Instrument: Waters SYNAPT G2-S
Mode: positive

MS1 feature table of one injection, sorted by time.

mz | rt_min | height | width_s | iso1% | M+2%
252.031 | 2.42 | 4.9e2 | 6 | - | -
230.243 | 2.44 | 8.8e2 | 4 | - | -
835.211 | 2.44 | 6.8e2 | 5 | - | -
487.496 | 2.44 | 5.4e2 | 6 | - | -
538.156 | 2.44 | 5.1e2 | 8 | - | -
355.063 | 2.44 | 3.7e2 | 4 | - | -
423.231 | 2.46 | 5.0e2 | 6 | - | -
336.088 | 2.46 | 4.2e2 | 7 | - | -
301.282 | 2.49 | 4.5e2 | 6 | - | -
85.027 | 2.49 | 4.3e2 | 2 | - | -
161.024 | 2.49 | 3.8e2 | 3 | - | -
322.254 | 2.49 | 3.7e2 | 1 | - | -
364.797 | 2.49 | 7.5e2 | 2 | - | -
343.276 | 2.49 | 8.1e2 | 3 | - | -
386.316 | 2.49 | 6.2e2 | 7 | - | -
759.192 | 2.49 | 4.7e2 | 2 | - | -
310.810 | 2.49 | 3.8e2 | 3 | - | -
407.838 | 2.50 | 7.2e2 | 3 | - | -
92.999 | 2.50 | 7.2e2 | 7 | - | -
113.003 | 2.50 | 4.9e2 | 2 | - | -
103.020 | 2.51 | 3.7e2 | 4 | - | -
246.245 | 2.52 | 3.8e2 | 4 | - | -
321.755 | 2.52 | 5.2e2 | 2 | - | -
1021.271 | 2.52 | 4.9e2 | 2 | - | -
297.141 | 2.52 | 3.8e2 | 3 | - | -
279.130 | 2.52 | 4.5e2 | 17 | - | -
450.362 | 2.53 | 5.1e2 | 4 | 35 | -
267.767 | 2.53 | 4.9e2 | 3 | - | -
686.196 | 2.53 | 4.0e2 | 3 | - | -
983.249 | 2.53 | 5.2e2 | 4 | - | -
949.279 | 2.54 | 4.6e2 | 3 | - | -
141.034 | 2.54 | 7.3e2 | 7 | - | -
71.048 | 2.54 | 6.8e2 | 5 | - | -
263.100 | 2.55 | 8.8e2 | 15 | - | -
289.288 | 2.55 | 4.0e2 | 5 | - | -
1022.298 | 2.55 | 3.8e2 | 1 | - | -
550.617 | 2.55 | 3.8e2 | 3 | - | -
349.106 | 2.55 | 5.7e2 | 8 | - | -
429.356 | 2.55 | 4.0e2 | 3 | - | -
310.807 | 2.55 | 3.9e2 | 2 | - | -
237.060 | 2.56 | 3.9e2 | 7 | - | -
951.264 | 2.56 | 4.0e2 | 1 | - | -
81.068 | 2.56 | 3.8e2 | 1 | - | -
115.019 | 2.56 | 7.6e2 | 4 | - | -
835.223 | 2.56 | 7.0e2 | 9 | - | -
119.014 | 2.56 | 6.1e2 | 14 | - | -
129.035 | 2.56 | 5.7e2 | 3 | - | -
133.029 | 2.56 | 5.4e2 | 3 | - | -
163.039 | 2.56 | 4.7e2 | 1 | - | -
336.092 | 2.57 | 6.5e2 | 16 | - | -
354.161 | 2.57 | 4.1e2 | 3 | - | -
486.490 | 2.58 | 4.5e2 | 5 | - | -
1055.264 | 2.58 | 4.5e2 | 2 | - | -
411.102 | 2.58 | 4.4e2 | 10 | 29 | -
160.042 | 2.58 | 5.4e2 | 4 | - | -
610.176 | 2.61 | 5.6e2 | 2 | - | -
984.255 | 2.61 | 5.0e2 | 6 | - | -
1025.273 | 2.61 | 4.8e2 | 4 | 36 | -
103.019 | 2.61 | 4.1e2 | 7 | - | -
835.211 | 2.61 | 4.0e2 | 5 | - | -
115.020 | 2.62 | 4.1e2 | 3 | - | -
251.019 | 2.62 | 4.0e2 | 2 | - | -
1171.306 | 2.64 | 3.7e2 | 4 | - | -
297.140 | 2.64 | 3.7e2 | 4 | - | -
758.193 | 2.65 | 6.4e2 | 4 | - | -
1172.325 | 2.65 | 3.7e2 | 4 | - | -
1058.262 | 2.66 | 6.1e2 | 4 | - | -
361.086 | 2.66 | 4.8e2 | 4 | - | -
800.237 | 2.66 | 3.8e2 | 2 | 34 | 52
1171.328 | 2.67 | 4.0e2 | 2 | - | -
252.031 | 2.67 | 3.7e2 | 2 | - | -
1098.297 | 2.67 | 7.4e2 | 5 | - | -
250.072 | 2.67 | 3.9e2 | 2 | - | -
133.029 | 2.67 | 3.7e2 | 11 | - | -
1057.284 | 2.67 | 6.4e2 | 2 | - | -
1169.310 | 2.67 | 5.1e2 | 4 | - | -
1025.272 | 2.67 | 4.4e2 | 2 | - | -
875.245 | 2.68 | 8.1e2 | 10 | - | -
1025.285 | 2.68 | 4.9e2 | 3 | - | -
1132.286 | 2.68 | 3.9e2 | 3 | - | -
279.133 | 2.69 | 5.5e2 | 2 | - | -
1170.323 | 2.70 | 7.9e2 | 7 | - | -
161.041 | 2.71 | 6.1e2 | 4 | - | -
950.268 | 2.71 | 5.9e2 | 4 | - | -
550.616 | 2.71 | 4.7e2 | 2 | - | -
455.108 | 2.72 | 3.9e2 | 11 | - | -
836.228 | 2.72 | 4.3e2 | 2 | - | -
876.251 | 2.72 | 4.3e2 | 1 | - | -
1097.281 | 2.73 | 6.3e2 | 1 | 81 | 90
1169.327 | 2.73 | 5.2e2 | 3 | - | -
515.530 | 2.73 | 3.7e2 | 4 | - | -
1172.310 | 2.74 | 8.7e2 | 3 | 47 | -
835.218 | 2.74 | 7.5e2 | 7 | - | -
1131.279 | 2.74 | 6.2e2 | 5 | - | -
515.525 | 2.74 | 4.9e2 | 4 | - | -
107.014 | 2.74 | 3.7e2 | 3 | - | -
1132.288 | 2.74 | 7.1e2 | 3 | - | -
459.466 | 2.75 | 4.3e2 | 2 | - | -
760.219 | 2.75 | 4.0e2 | 3 | - | -
800.227 | 2.78 | 5.9e2 | 7 | 67 | -
710.193 | 2.78 | 4.1e2 | 4 | - | -
1172.314 | 2.79 | 8.3e2 | 4 | - | -
836.217 | 2.80 | 4.6e2 | 3 | - | -
486.496 | 2.81 | 7.6e2 | 3 | - | -
1133.298 | 2.81 | 3.8e2 | 5 | 38 | -
876.256 | 2.82 | 3.8e2 | 2 | - | -
237.055 | 2.82 | 4.0e2 | 2 | - | -
1099.299 | 2.82 | 5.4e2 | 6 | - | -
92.999 | 2.82 | 4.7e2 | 3 | - | -
1132.294 | 2.83 | 7.2e2 | 6 | - | -
161.044 | 2.83 | 4.2e2 | 2 | - | -
1058.276 | 2.83 | 5.8e2 | 1 | 15 | 31
1024.288 | 2.83 | 5.2e2 | 1 | - | -
1097.306 | 2.84 | 8.7e2 | 8 | 71 | -
1169.322 | 2.84 | 8.8e2 | 5 | - | -
1058.261 | 2.84 | 4.4e2 | 4 | 45 | 41
1133.282 | 2.84 | 4.0e2 | 8 | - | -
836.222 | 2.87 | 4.3e2 | 5 | - | -
1173.315 | 2.87 | 7.3e2 | 4 | - | -
799.219 | 2.88 | 4.1e2 | 4 | - | -
1170.325 | 2.89 | 6.3e2 | 3 | - | -
687.193 | 2.90 | 5.7e2 | 4 | - | -
1173.303 | 2.90 | 4.2e2 | 2 | 60 | -
983.258 | 2.91 | 8.4e2 | 6 | - | -
908.250 | 2.91 | 6.8e2 | 2 | - | -
253.030 | 2.91 | 5.0e2 | 1 | - | -
982.239 | 2.92 | 5.5e2 | 4 | - | -
487.495 | 2.96 | 4.7e2 | 12 | - | -
1025.282 | 2.96 | 5.6e2 | 5 | 41 | -
411.102 | 2.96 | 4.7e2 | 1 | - | -
1131.274 | 2.96 | 4.0e2 | 2 | - | -
297.141 | 2.96 | 3.9e2 | 4 | - | -
981.269 | 2.96 | 7.3e2 | 4 | - | -
182.187 | 2.96 | 3.7e2 | 3 | - | -
751.223 | 2.96 | 3.7e2 | 4 | - | -
910.231 | 2.98 | 5.4e2 | 6 | - | -
688.190 | 2.98 | 3.9e2 | 3 | - | -
92.999 | 2.99 | 7.1e2 | 9 | - | -
762.194 | 2.99 | 6.6e2 | 2 | - | -
550.616 | 2.99 | 4.5e2 | 7 | - | -
1128.299 | 3.00 | 7.3e2 | 3 | - | -
1173.315 | 3.01 | 4.8e2 | 1 | - | -
538.151 | 3.01 | 7.8e2 | 3 | - | -
459.464 | 3.01 | 6.0e2 | 8 | - | -
129.034 | 3.01 | 5.2e2 | 5 | - | -
463.099 | 3.01 | 4.8e2 | 1 | - | -
837.219 | 3.01 | 3.8e2 | 2 | - | -
253.027 | 3.01 | 6.8e2 | 6 | - | -
161.041 | 3.02 | 6.5e2 | 4 | - | -
613.172 | 3.02 | 5.2e2 | 1 | - | -
237.057 | 3.02 | 7.2e2 | 1 | - | -
801.227 | 3.02 | 6.4e2 | 16 | - | -
537.148 | 3.02 | 5.4e2 | 1 | - | -
1132.287 | 3.02 | 5.3e2 | 11 | - | -
1058.278 | 3.02 | 4.9e2 | 3 | - | -
984.261 | 3.02 | 4.0e2 | 3 | - | -
252.027 | 3.02 | 3.8e2 | 2 | - | -
1024.281 | 3.03 | 8.9e2 | 1 | - | -
237.053 | 3.03 | 7.4e2 | 9 | - | -
103.019 | 3.03 | 5.7e2 | 2 | - | -
119.014 | 3.03 | 4.9e2 | 15 | - | -
336.093 | 3.03 | 6.5e2 | 5 | - | -
950.267 | 3.03 | 6.3e2 | 1 | - | -
1058.269 | 3.03 | 5.6e2 | 6 | - | -
115.019 | 3.04 | 6.3e2 | 16 | - | -
263.102 | 3.04 | 4.5e2 | 7 | - | -
337.085 | 3.06 | 3.7e2 | 2 | - | -
242.279 | 3.06 | 4.8e2 | 5 | - | -
240.264 | 3.07 | 7.0e2 | 13 | - | -
836.216 | 3.07 | 5.6e2 | 11 | - | -
1054.258 | 3.07 | 4.9e2 | 7 | - | -
71.048 | 3.07 | 4.1e2 | 5 | - | -
539.150 | 3.15 | 3.8e2 | 8 | - | -
984.250 | 3.16 | 5.7e2 | 7 | - | -
250.073 | 3.16 | 4.3e2 | 2 | - | -
1172.325 | 3.16 | 4.0e2 | 2 | - | -
878.242 | 3.16 | 4.2e2 | 7 | - | -
455.108 | 3.17 | 3.8e2 | 18 | - | -
237.054 | 3.17 | 6.7e2 | 3 | - | -
1170.317 | 3.18 | 7.9e2 | 9 | - | -
836.223 | 3.18 | 6.5e2 | 3 | 25 | -
1172.309 | 3.18 | 5.6e2 | 2 | 56 | -
762.200 | 3.18 | 6.5e2 | 7 | - | -
983.261 | 3.19 | 6.3e2 | 3 | - | -
115.019 | 3.19 | 5.9e2 | 3 | - | -
1098.281 | 3.19 | 5.0e2 | 1 | - | -
1022.290 | 3.19 | 8.9e2 | 1 | - | -
950.264 | 3.19 | 8.6e2 | 16 | - | -
119.013 | 3.19 | 3.8e2 | 11 | - | -
688.184 | 3.20 | 6.5e2 | 3 | - | -
1024.287 | 3.21 | 6.6e2 | 2 | - | -
1172.313 | 3.21 | 5.7e2 | 8 | - | -
98.973 | 3.21 | 4.3e2 | 5 | - | -
877.239 | 3.22 | 3.8e2 | 2 | - | -
1021.295 | 3.22 | 7.7e2 | 2 | - | -
107.014 | 3.23 | 4.6e2 | 2 | - | -
336.087 | 3.23 | 3.9e2 | 3 | - | -
835.230 | 3.24 | 6.3e2 | 3 | - | -
983.263 | 3.24 | 8.5e2 | 3 | - | -
751.216 | 3.24 | 4.3e2 | 3 | - | -
459.465 | 3.25 | 8.4e2 | 3 | - | -
237.053 | 3.26 | 6.5e2 | 7 | - | -
1058.272 | 3.26 | 7.0e2 | 5 | - | -
1024.277 | 3.27 | 8.5e2 | 7 | - | -
1098.295 | 3.27 | 7.0e2 | 7 | - | -
950.250 | 3.27 | 5.2e2 | 6 | - | -
1022.298 | 3.27 | 4.6e2 | 6 | - | -
550.615 | 3.27 | 4.6e2 | 3 | - | -
252.033 | 3.35 | 6.0e2 | 6 | - | -
115.018 | 3.35 | 5.8e2 | 7 | - | -
119.014 | 3.35 | 5.2e2 | 9 | - | -
1056.283 | 3.35 | 7.7e2 | 2 | - | -
263.100 | 3.35 | 6.8e2 | 11 | - | -
1130.298 | 3.35 | 6.4e2 | 3 | - | -
242.279 | 3.35 | 4.2e2 | 12 | - | -
355.061 | 3.35 | 4.0e2 | 19 | - | -
182.186 | 3.35 | 3.7e2 | 9 | - | -
835.205 | 3.36 | 4.5e2 | 6 | - | -
411.103 | 3.36 | 4.5e2 | 6 | - | -
447.122 | 3.37 | 5.3e2 | 2 | - | -
346.173 | 3.37 | 8.3e2 | 7 | - | -
801.225 | 3.37 | 6.0e2 | 11 | 52 | -
1055.261 | 3.37 | 6.1e2 | 3 | - | -
538.157 | 3.37 | 5.8e2 | 8 | - | -
230.243 | 3.37 | 4.4e2 | 8 | - | -
297.141 | 3.37 | 3.7e2 | 5 | - | -
1129.277 | 3.38 | 6.6e2 | 2 | - | -
801.236 | 3.39 | 4.4e2 | 6 | - | -
230.101 | 3.40 | 6.6e2 | 5 | - | -
951.261 | 3.40 | 5.1e2 | 3 | - | -
96.920 | 3.40 | 4.1e2 | 7 | - | -
762.200 | 3.41 | 8.4e2 | 9 | - | -
258.273 | 3.41 | 5.1e2 | 4 | - | -
1098.300 | 3.41 | 6.9e2 | 2 | 44 | -
1128.276 | 3.41 | 4.9e2 | 6 | - | -
463.095 | 3.42 | 6.5e2 | 5 | - | -
800.237 | 3.42 | 5.6e2 | 3 | - | -
984.242 | 3.42 | 3.8e2 | 4 | - | -
1171.327 | 3.42 | 4.9e2 | 1 | - | -
411.099 | 3.42 | 4.0e2 | 3 | - | -
876.256 | 3.43 | 3.8e2 | 3 | - | -
1025.287 | 3.44 | 5.0e2 | 4 | - | -
751.211 | 3.44 | 3.8e2 | 6 | - | -
191.070 | 3.44 | 7.6e2 | 10 | - | -
613.169 | 3.44 | 7.6e2 | 13 | - | -
1172.323 | 3.48 | 4.0e2 | 6 | - | -
1095.307 | 3.49 | 6.3e2 | 5 | - | -
1130.294 | 3.49 | 6.6e2 | 6 | - | -
550.621 | 3.49 | 3.8e2 | 6 | - | -
237.053 | 3.50 | 8.3e2 | 13 | - | -
1172.312 | 3.50 | 5.9e2 | 4 | - | -
447.126 | 3.50 | 5.3e2 | 1 | - | -
876.244 | 3.50 | 6.4e2 | 15 | 61 | -
112.894 | 3.51 | 5.9e2 | 22 | - | -
263.101 | 3.52 | 4.9e2 | 6 | - | -
763.200 | 3.52 | 4.2e2 | 5 | - | -
950.264 | 3.52 | 8.9e2 | 6 | - | -
427.074 | 3.52 | 6.0e2 | 3 | - | -
384.913 | 3.52 | 4.0e2 | 5 | - | -
1169.317 | 3.52 | 7.1e2 | 12 | 111 | -
463.098 | 3.52 | 6.4e2 | 8 | - | -
762.205 | 3.52 | 5.0e2 | 3 | - | -
93.000 | 3.52 | 4.1e2 | 5 | - | -
445.089 | 3.52 | 3.8e2 | 3 | - | -
346.172 | 3.53 | 8.9e2 | 15 | - | -
1099.298 | 3.53 | 5.2e2 | 3 | - | -
311.109 | 3.53 | 5.1e2 | 3 | - | -
1173.307 | 3.53 | 4.0e2 | 10 | 94 | -
801.229 | 3.53 | 8.6e2 | 6 | - | -
800.231 | 3.53 | 8.3e2 | 9 | 37 | -
951.263 | 3.53 | 4.9e2 | 7 | - | -
308.986 | 3.53 | 4.8e2 | 23 | - | -
382.917 | 3.53 | 4.4e2 | 12 | - | -
751.219 | 3.53 | 4.2e2 | 3 | - | -
499.141 | 3.53 | 8.6e2 | 4 | 25 | -
461.187 | 3.53 | 8.6e2 | 4 | 24 | -
423.231 | 3.53 | 7.5e2 | 4 | - | -
983.262 | 3.53 | 5.5e2 | 5 | - | -
440.257 | 3.53 | 5.1e2 | 3 | - | -
198.987 | 3.53 | 5.0e2 | 4 | - | -
483.169 | 3.53 | 4.9e2 | 5 | - | -
237.058 | 3.54 | 5.9e2 | 5 | - | -
512.404 | 3.59 | 4.1e2 | 2 | - | -
799.238 | 3.59 | 5.2e2 | 3 | - | -
273.011 | 3.59 | 5.1e2 | 2 | - | -
1131.303 | 3.59 | 6.5e2 | 4 | - | -
447.121 | 3.59 | 5.2e2 | 18 | - | -
538.155 | 3.59 | 4.7e2 | 5 | - | -
836.231 | 3.60 | 4.2e2 | 3 | - | -
1058.275 | 3.60 | 7.0e2 | 11 | - | -
538.149 | 3.60 | 6.9e2 | 3 | - | -
515.526 | 3.60 | 8.9e2 | 14 | - | -
236.989 | 3.60 | 5.6e2 | 4 | - | -
876.248 | 3.60 | 5.1e2 | 4 | - | -
1132.278 | 3.61 | 7.0e2 | 4 | - | -
281.046 | 3.66 | 4.9e2 | 11 | - | -
984.253 | 3.66 | 6.9e2 | 8 | - | -
141.034 | 3.66 | 6.9e2 | 11 | - | -
115.019 | 3.66 | 6.2e2 | 29 | - | -
103.019 | 3.66 | 5.6e2 | 5 | - | -
252.027 | 3.66 | 4.6e2 | 5 | - | -
762.202 | 3.67 | 7.9e2 | 20 | - | -
163.038 | 3.67 | 4.2e2 | 7 | - | -
250.073 | 3.69 | 4.8e2 | 6 | - | -
459.463 | 3.69 | 7.2e2 | 4 | - | -
361.085 | 3.69 | 6.4e2 | 1 | - | -
119.014 | 3.69 | 5.9e2 | 3 | - | -
1170.310 | 3.69 | 3.7e2 | 3 | - | -
910.238 | 3.70 | 7.0e2 | 7 | - | -
92.999 | 3.70 | 6.8e2 | 7 | - | -
411.102 | 3.70 | 6.3e2 | 8 | - | -
217.046 | 3.70 | 5.3e2 | 2 | - | -
279.130 | 3.70 | 5.1e2 | 2 | - | -
1059.268 | 3.70 | 4.6e2 | 7 | - | -
455.107 | 3.70 | 4.5e2 | 3 | - | -
107.014 | 3.70 | 3.7e2 | 6 | - | -
281.044 | 3.70 | 4.2e2 | 2 | - | -
355.063 | 3.72 | 5.3e2 | 3 | - | -
837.219 | 3.72 | 3.7e2 | 3 | - | -
836.226 | 3.72 | 6.7e2 | 5 | - | -
1097.306 | 3.72 | 4.1e2 | 2 | - | -
237.054 | 3.73 | 7.8e2 | 10 | - | -
949.258 | 3.73 | 5.7e2 | 1 | - | -
133.029 | 3.73 | 4.4e2 | 11 | - | -
515.532 | 3.73 | 4.2e2 | 2 | - | -
873.242 | 3.73 | 5.0e2 | 10 | - | -
487.500 | 3.73 | 4.3e2 | 4 | - | -
344.272 | 3.73 | 4.5e2 | 5 | - | -
427.074 | 3.74 | 8.6e2 | 2 | - | -
336.089 | 3.74 | 6.5e2 | 2 | - | -
1132.285 | 3.74 | 5.3e2 | 6 | - | -
688.192 | 3.74 | 4.1e2 | 2 | - | -
710.189 | 3.75 | 5.5e2 | 10 | - | -
911.240 | 3.76 | 3.8e2 | 12 | - | -
297.142 | 3.76 | 5.8e2 | 12 | - | -
240.228 | 3.76 | 5.0e2 | 5 | - | -
948.255 | 3.77 | 4.2e2 | 4 | - | -
250.072 | 3.78 | 5.0e2 | 12 | - | -
237.019 | 3.83 | 5.1e2 | 9 | - | -
909.246 | 3.84 | 8.4e2 | 6 | - | -
1128.278 | 3.84 | 6.7e2 | 2 | - | -
949.267 | 3.87 | 5.6e2 | 6 | - | -
984.263 | 3.87 | 5.4e2 | 3 | - | -
1171.314 | 3.87 | 4.3e2 | 4 | 53 | -
102.089 | 3.87 | 3.8e2 | 4 | - | -
613.169 | 3.87 | 7.2e2 | 22 | 25 | -
539.152 | 3.87 | 4.0e2 | 3 | - | -
837.224 | 3.88 | 3.8e2 | 2 | - | -
237.020 | 3.89 | 4.7e2 | 2 | - | -
763.202 | 3.89 | 4.5e2 | 3 | - | -
487.495 | 3.89 | 6.5e2 | 3 | - | -
71.048 | 3.89 | 4.5e2 | 10 | - | -
237.051 | 3.90 | 5.9e2 | 3 | - | -
252.031 | 3.90 | 6.7e2 | 9 | - | -
113.004 | 3.90 | 5.5e2 | 3 | - | -
1131.276 | 3.90 | 4.6e2 | 3 | - | -
279.131 | 3.90 | 3.8e2 | 10 | - | -
230.101 | 3.92 | 5.7e2 | 10 | - | -
836.218 | 3.92 | 7.2e2 | 14 | - | -
1129.279 | 3.93 | 5.3e2 | 3 | - | -
948.254 | 3.93 | 4.1e2 | 2 | - | -
873.250 | 3.93 | 8.2e2 | 5 | - | -
236.991 | 3.93 | 6.7e2 | 5 | - | -
1021.289 | 3.94 | 6.0e2 | 3 | - | -
263.100 | 3.94 | 8.1e2 | 14 | - | -
1096.298 | 3.94 | 6.8e2 | 3 | 85 | -
250.073 | 3.97 | 6.1e2 | 4 | - | -
909.226 | 3.97 | 5.8e2 | 3 | - | -
459.462 | 3.97 | 5.7e2 | 6 | - | -
984.250 | 3.98 | 7.7e2 | 6 | - | -
910.235 | 3.98 | 7.3e2 | 19 | - | -
98.974 | 3.98 | 4.6e2 | 6 | - | -
152.116 | 3.98 | 4.3e2 | 7 | - | -
836.229 | 3.98 | 4.2e2 | 7 | - | -
613.175 | 3.98 | 5.2e2 | 5 | - | -
873.241 | 3.98 | 5.2e2 | 4 | - | -
1132.291 | 3.98 | 4.9e2 | 14 | - | -
537.158 | 3.99 | 6.0e2 | 5 | - | -
258.274 | 3.99 | 4.3e2 | 7 | - | -
1059.265 | 3.99 | 3.9e2 | 6 | 48 | -
837.223 | 3.99 | 3.8e2 | 4 | - | -
874.253 | 3.99 | 5.6e2 | 3 | - | -
983.266 | 3.99 | 5.6e2 | 7 | - | -
455.107 | 4.01 | 4.7e2 | 8 | - | -
281.046 | 4.03 | 4.7e2 | 5 | - | -
515.534 | 4.03 | 4.3e2 | 5 | - | -
688.181 | 4.04 | 7.5e2 | 2 | - | -
1170.327 | 4.04 | 3.8e2 | 5 | - | -
836.209 | 4.05 | 3.8e2 | 5 | - | -
161.048 | 4.05 | 3.8e2 | 6 | - | -
427.075 | 4.07 | 4.8e2 | 7 | - | -
1095.290 | 4.07 | 4.4e2 | 4 | - | -
910.246 | 4.07 | 4.3e2 | 6 | - | -
1172.326 | 4.09 | 5.0e2 | 2 | - | -
949.259 | 4.10 | 8.4e2 | 10 | - | -
336.092 | 4.10 | 7.1e2 | 4 | - | -
337.088 | 4.10 | 4.4e2 | 4 | - | -
1024.288 | 4.11 | 6.8e2 | 2 | - | -
1131.298 | 4.11 | 5.7e2 | 3 | 42 | -
253.030 | 4.11 | 5.6e2 | 4 | - | -
